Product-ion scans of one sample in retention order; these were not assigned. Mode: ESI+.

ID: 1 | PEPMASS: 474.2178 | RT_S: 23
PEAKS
86.0972;300
87.1002;32
97.0308;50
127.0367;102
130.0541;40
132.0739;35
132.1014;1000
132.1775;23
133.0600;36
133.1031;46
145.0476;39
163.0562;32

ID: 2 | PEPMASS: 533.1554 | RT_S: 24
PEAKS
182.0325;139
191.0379;410
200.0438;236
242.0548;100
261.0279;72
263.0603;307
272.0634;460
279.0408;81
281.0699;284
321.0480;107
344.0852;108
353.0924;505
362.0960;1000
363.0959;76

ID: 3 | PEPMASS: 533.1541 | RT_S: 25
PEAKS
182.0333;242
191.0376;493
200.0426;284
242.0536;63
261.0280;95
263.0596;312
272.0649;494
279.0376;130
281.0697;293
321.0496;175
344.0852;114
353.0917;454
362.0960;1000
363.0939;81

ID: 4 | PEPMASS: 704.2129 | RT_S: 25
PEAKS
145.0489;50
163.0594;164
272.0635;31
325.1132;58
353.0914;48
362.0960;333
363.0996;29
365.1047;1000
366.1089;67

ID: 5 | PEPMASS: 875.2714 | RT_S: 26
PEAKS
353.0923;40
362.0966;1000
363.0983;82
364.0906;21
533.1528;135
533.6561;74

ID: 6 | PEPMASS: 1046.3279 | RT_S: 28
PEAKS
163.0609;60
325.1149;72
326.1118;26
343.1235;40
360.1496;30
362.0963;1000
363.0962;95
364.0924;26
365.1039;186
366.1135;28
533.1534;569
533.6571;186
534.1598;80

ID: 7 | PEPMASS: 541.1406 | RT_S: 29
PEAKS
97.0258;125
163.0582;184
198.9685;184
210.9653;117
258.9863;140
277.0008;1000
279.0037;137
288.9971;114
295.0122;526
300.9959;168
337.0219;239
352.0693;138
379.0334;259
397.0426;685

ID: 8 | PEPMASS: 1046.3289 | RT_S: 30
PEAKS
163.0589;29
325.1131;52
326.1181;23
343.1216;36
362.0966;1000
363.0997;80
365.1045;148
533.1527;367
533.6587;183
534.1569;51
534.6544;26

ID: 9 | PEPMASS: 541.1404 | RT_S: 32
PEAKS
97.0237;148
127.0432;164
145.0475;117
198.9657;101
216.9758;116
271.0471;170
275.0080;121
276.9992;1000
295.0128;158
301.0010;112
337.0237;276
370.0809;132
379.0324;326
397.0425;426

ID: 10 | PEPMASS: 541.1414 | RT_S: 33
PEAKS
127.0386;137
145.0471;122
163.0606;126
216.9791;166
271.0413;154
275.0060;116
277.0011;1000
278.0018;128
279.0011;156
295.0104;253
337.0217;147
365.1075;131
379.0304;194
397.0484;294

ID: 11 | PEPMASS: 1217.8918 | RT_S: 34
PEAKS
163.0581;52
325.1114;75
343.1255;76
360.1468;49
362.0973;1000
363.1031;85
365.1022;184
366.1362;47
533.1550;779
533.6582;297
534.1569;112
704.2151;74
704.7095;46
705.2287;44

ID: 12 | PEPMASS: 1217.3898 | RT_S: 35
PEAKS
163.0615;56
325.1154;131
343.1237;137
360.1530;60
362.0971;1000
363.1003;162
365.1072;177
533.1544;874
533.6542;255
534.1599;135
535.1497;65
704.2100;120
704.7205;56
876.2977;59

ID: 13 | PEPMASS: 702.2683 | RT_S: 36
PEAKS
127.0381;47
145.0490;122
163.0603;368
191.0382;28
200.0434;28
263.0587;35
272.0672;118
281.0705;73
325.1143;131
343.1234;35
353.0914;231
362.0968;1000
363.1000;59
365.1068;130

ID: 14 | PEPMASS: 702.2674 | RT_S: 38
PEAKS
145.0489;88
163.0593;329
164.0618;30
191.0380;22
263.0582;36
272.0643;78
281.0707;61
325.1129;107
344.0873;35
353.0912;168
362.0968;1000
363.0982;73
365.1064;119

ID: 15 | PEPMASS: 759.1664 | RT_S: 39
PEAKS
261.0297;146
279.0419;359
321.0506;646
362.0913;102
417.0534;197
419.0442;117
435.0537;370
436.0698;122
437.0554;100
483.1033;1000
484.1013;112
543.1261;113
603.1460;455
604.1459;127

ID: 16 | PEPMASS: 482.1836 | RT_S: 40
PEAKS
140.0685;1000
140.0969;99
141.0772;73
142.0688;63
189.0071;131
198.0097;72
207.0212;118
221.9626;69
228.9904;77
261.0278;87
279.0342;84
283.0059;57
365.1089;80
399.0697;60

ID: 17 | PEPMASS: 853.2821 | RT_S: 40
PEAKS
126.0573;34
138.0563;43
186.0703;66
204.0890;167
274.0692;31
365.1070;193
366.1603;41
370.0907;32
510.9194;35
511.1638;1000
512.1602;159
513.0607;32
513.1722;40
514.5748;40

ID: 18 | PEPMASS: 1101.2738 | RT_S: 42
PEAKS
365.1069;404
417.0475;239
435.0593;240
483.1089;156
484.1067;121
504.5673;79
543.1292;99
603.1431;1000
604.1512;236
663.1739;86
723.1890;156
759.1707;493
760.1545;194
762.1655;102

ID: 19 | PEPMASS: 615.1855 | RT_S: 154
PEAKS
156.0087;21
280.1008;21
301.0700;172
302.0768;43
337.1035;1000
338.1063;177
349.9249;27
440.1552;32
559.5432;23
581.4916;21
595.1158;25

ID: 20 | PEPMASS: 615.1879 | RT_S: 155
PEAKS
201.9801;27
243.0571;25
249.0435;24
280.0209;22
301.0754;144
337.1047;1000
338.1093;249
339.1152;82
351.8891;24
393.0265;25
490.0403;25
523.5683;21
527.3374;25
529.8757;22

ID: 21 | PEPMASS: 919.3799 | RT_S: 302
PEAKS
110.0722;215
115.0857;249
129.0998;189
169.1331;177
183.1488;389
211.1424;239
217.1320;142
226.1183;1000
243.1436;214
252.1096;149
323.1683;277
354.1761;298
453.2436;176
624.3714;192

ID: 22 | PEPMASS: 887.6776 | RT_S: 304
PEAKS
115.0870;196
183.1477;386
198.1227;227
211.1466;536
226.1185;1000
227.1097;187
243.1367;179
323.1704;354
324.2256;172
354.1751;397
425.2490;166
436.2507;233
507.2316;183
549.3275;184

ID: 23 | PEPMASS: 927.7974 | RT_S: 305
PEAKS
136.0758;261
183.1463;330
198.1237;503
211.1436;675
226.1196;1000
233.1248;262
257.1243;211
280.1594;183
323.1725;428
354.1735;445
453.2539;186
511.2857;278
624.3675;292
698.3528;169

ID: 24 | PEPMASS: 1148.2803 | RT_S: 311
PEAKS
155.1161;363
183.1475;640
197.1320;292
203.1211;777
211.1425;468
226.1183;1000
231.1173;445
260.1048;297
323.1758;369
327.1641;343
436.2554;386
438.3073;292
453.2486;287
1059.6190;285

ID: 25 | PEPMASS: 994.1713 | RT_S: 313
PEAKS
183.1481;530
198.1229;203
211.1457;446
226.1187;1000
268.1282;296
286.1381;185
323.1731;336
327.1643;189
354.1783;268
436.2582;423
511.2883;280
598.2978;212
624.3755;293
862.4927;173

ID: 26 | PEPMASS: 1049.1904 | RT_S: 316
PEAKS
136.0733;382
183.1488;481
198.1216;296
211.1423;396
226.1182;1000
268.1247;228
323.1682;435
354.1730;217
436.2596;238
440.2502;236
465.2135;245
624.3715;425
697.3673;222
905.4930;246

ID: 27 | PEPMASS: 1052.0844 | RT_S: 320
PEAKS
136.0742;202
183.1476;549
197.1279;164
198.1252;257
211.1437;301
226.1175;1000
227.1214;219
242.1520;164
252.1101;149
268.1666;168
323.1720;194
339.2052;329
354.1738;171
713.4067;160

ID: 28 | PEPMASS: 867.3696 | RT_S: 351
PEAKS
312.9157;46
352.9575;45
361.2159;69
424.7602;58
438.2877;46
453.1670;1000
454.1685;341
455.1684;215
456.1678;54
733.1319;47
734.7894;52
745.7983;48
783.4544;46
807.0770;68

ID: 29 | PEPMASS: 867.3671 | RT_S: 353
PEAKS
179.1900;68
244.0924;70
251.9514;74
277.1082;84
343.0569;64
417.0111;70
437.1995;91
453.1681;1000
454.1752;261
455.1695;192
605.5438;71
698.9561;62
702.3325;66
720.9832;64

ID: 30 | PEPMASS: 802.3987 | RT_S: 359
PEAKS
140.0721;111
153.0728;68
184.0732;83
188.0917;100
220.0417;165
337.2724;1000
338.2795;132
538.3058;148
556.2973;547
557.3016;181
558.3041;72
586.3145;121
587.3116;103
766.3759;68

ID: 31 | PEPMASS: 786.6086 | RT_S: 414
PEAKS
81.0725;23
133.1019;26
137.1332;24
178.9720;24
184.0728;1000
185.0714;27
189.1259;23
462.9646;22
509.7969;24
595.4273;23
601.5176;36
603.5341;211
604.5291;125
786.6053;33

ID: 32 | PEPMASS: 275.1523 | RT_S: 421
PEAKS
124.9676;50
185.0716;66
189.0435;66
197.0108;52
215.0594;53
223.1566;50
235.1777;46
239.1307;396
240.1393;99
257.1450;352
258.1412;48
259.1697;48
266.8861;53
275.1530;1000

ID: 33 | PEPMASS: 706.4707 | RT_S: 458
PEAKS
95.0891;89
184.0739;1000
192.0578;72
218.0219;68
291.2327;223
303.0914;66
337.2041;66
365.1041;101
374.2535;135
377.2648;170
381.0757;67
421.0635;115
479.2718;72
603.0656;66

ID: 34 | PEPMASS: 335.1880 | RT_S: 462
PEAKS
140.9837;235
142.9999;91
144.9943;78
165.0095;76
167.0129;134
174.9862;121
185.0046;97
185.0556;74
201.0351;76
217.0704;84
219.0055;76
317.1779;725
318.1794;80
335.1906;1000

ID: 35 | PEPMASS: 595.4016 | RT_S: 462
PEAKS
106.9478;36
177.1689;39
256.0714;48
317.1794;859
318.1808;231
319.1607;98
319.1982;43
333.1768;37
335.1905;1000
336.1942;250
337.1964;60
339.2133;47
469.2555;56
571.4614;38

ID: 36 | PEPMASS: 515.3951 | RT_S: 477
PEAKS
131.0023;257
167.0249;230
223.0478;878
231.1423;752
240.1481;144
295.1962;286
313.2018;473
331.2169;1000
332.2180;198
349.2297;188
350.2576;833
350.7625;333
387.2424;685
405.2525;393

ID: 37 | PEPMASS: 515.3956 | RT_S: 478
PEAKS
112.0266;180
131.0009;325
149.0130;292
167.0242;166
223.0489;908
231.1424;431
295.1949;305
313.2027;301
313.2783;146
331.2172;1000
349.2257;222
350.2587;540
387.2392;682
405.2509;364

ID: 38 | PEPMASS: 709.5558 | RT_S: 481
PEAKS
120.0894;21
171.0308;27
184.0732;196
185.0886;25
223.0485;23
353.2663;1000
354.2667;203
355.2615;38
379.2809;960
379.3273;53
380.2871;226
381.2855;40
546.4493;23
607.0436;22

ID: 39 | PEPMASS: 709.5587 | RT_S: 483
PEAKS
125.0003;68
184.0723;415
185.0735;63
186.0740;56
353.2670;885
354.2731;196
363.2598;52
365.1020;46
369.1529;45
379.2821;1000
380.2819;254
381.2845;66
594.9964;66
622.0363;44

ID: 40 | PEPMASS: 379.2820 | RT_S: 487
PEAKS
140.9843;101
167.0340;129
171.0317;107
174.9881;86
184.0755;94
185.0119;117
189.0054;85
190.9977;94
203.0103;101
253.0538;95
336.1714;110
337.2084;335
339.2208;80
379.2787;1000

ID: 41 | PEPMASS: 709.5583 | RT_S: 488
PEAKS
117.9784;21
175.1095;20
184.0735;265
216.9768;22
337.1692;34
338.1692;31
351.2558;25
353.2663;362
354.2657;50
379.2831;1000
380.2859;175
381.2905;44
426.8245;39

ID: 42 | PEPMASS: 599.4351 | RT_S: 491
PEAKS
319.1945;275
320.2029;23
321.2313;43
337.2053;1000
338.2102;221
339.2063;32
355.2170;231
356.2191;31

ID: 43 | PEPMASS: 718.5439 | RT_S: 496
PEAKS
126.0025;85
137.1288;134
184.0732;1000
185.0717;96
265.2628;91
277.1028;73
282.2786;85
313.2699;80
339.2950;129
426.3269;83
519.2682;70
577.5154;820
578.5187;284
579.5295;184

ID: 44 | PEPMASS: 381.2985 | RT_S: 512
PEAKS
130.9999;623
153.0216;344
157.0156;378
170.9967;537
171.0336;275
174.9893;873
176.9896;300
181.0524;409
185.0110;816
187.0059;335
189.0056;1000
195.0677;392
199.0288;546
203.0212;642

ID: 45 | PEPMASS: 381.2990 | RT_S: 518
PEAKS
131.0004;275
143.0019;301
157.0148;277
167.0350;232
170.9968;422
174.9921;493
176.9839;357
181.0551;363
185.0099;714
189.0056;1000
191.0057;284
199.0257;494
203.0212;473
213.0446;257

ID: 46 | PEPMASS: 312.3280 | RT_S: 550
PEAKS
102.0923;122
130.1206;50
184.0958;55
184.1171;48
198.0663;52
200.1949;48
214.1062;47
225.0890;85
227.1155;50
233.0769;60
270.2856;61
294.1949;50
312.3267;1000

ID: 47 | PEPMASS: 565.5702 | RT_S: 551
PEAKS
107.0873;57
135.1188;57
145.1006;158
209.1327;96
219.1160;71
281.2933;111
282.2789;1000
283.2836;170
299.3059;270
300.3096;64
309.3291;101
310.3123;648
311.3178;194
327.3416;140

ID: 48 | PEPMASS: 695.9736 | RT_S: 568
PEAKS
87.0441;210
175.1394;451
184.0800;281
200.1225;302
203.1258;206
262.2565;1000
500.4826;291
518.5033;307
533.3416;231
541.4225;191
591.3672;325
638.4492;300
649.4359;207
675.9404;302

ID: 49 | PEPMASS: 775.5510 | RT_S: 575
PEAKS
175.1340;196
184.0739;1000
307.3007;95
387.2903;347
389.2549;208
448.3023;162
503.3158;120
505.3317;218
563.3767;212
564.3820;118
621.4290;218
622.4266;172
679.4661;133
737.5042;143

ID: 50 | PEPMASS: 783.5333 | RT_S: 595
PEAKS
145.0840;46
163.0960;52
175.1319;55
184.0739;1000
185.0730;102
215.1692;53
233.1737;79
359.2078;68
395.2649;50
475.2868;145
533.3245;94
591.3678;89
707.4539;52
765.4879;80

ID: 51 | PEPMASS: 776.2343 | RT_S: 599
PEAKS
167.0544;128
223.0623;343
281.0514;195
285.0082;203
297.0823;135
299.0623;452
300.0609;138
355.0733;1000
356.0731;303
359.0301;364
360.0275;138
371.1028;198
373.0956;163
429.0891;190

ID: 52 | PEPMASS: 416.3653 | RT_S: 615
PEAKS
122.0749;25
130.0728;25
135.0824;44
149.1000;29
150.0670;236
151.0756;1000
152.0810;185
164.0822;52
173.0972;38
177.0917;60
191.1086;282
192.1144;31
205.1185;43
416.3652;289

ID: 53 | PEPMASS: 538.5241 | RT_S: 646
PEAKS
115.9635;74
133.1069;81
226.2461;62
244.2237;63
262.2547;73
264.2689;1000
265.2747;118
266.2856;83
281.2871;109
282.2798;653
283.2835;255
356.0780;68
363.1785;69
535.3165;131

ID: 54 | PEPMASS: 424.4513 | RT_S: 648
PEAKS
112.0471;53
116.1091;53
117.9587;70
171.0280;39
172.1682;44
173.0478;38
180.9874;65
191.1409;37
200.1982;280
250.1084;44
256.2565;45
257.2654;40
332.3034;42
424.4552;1000

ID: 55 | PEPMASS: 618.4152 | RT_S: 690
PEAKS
149.0985;317
163.1153;289
177.1132;279
209.1140;414
221.1356;330
264.2633;253
287.9442;327
291.2416;311
540.0025;577
558.0156;1000

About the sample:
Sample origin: Homo sapiens
Mass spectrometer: maXis
Method: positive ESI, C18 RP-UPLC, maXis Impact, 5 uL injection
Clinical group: healthy
Material: breast milk
Extract: methanol-water (4:1)
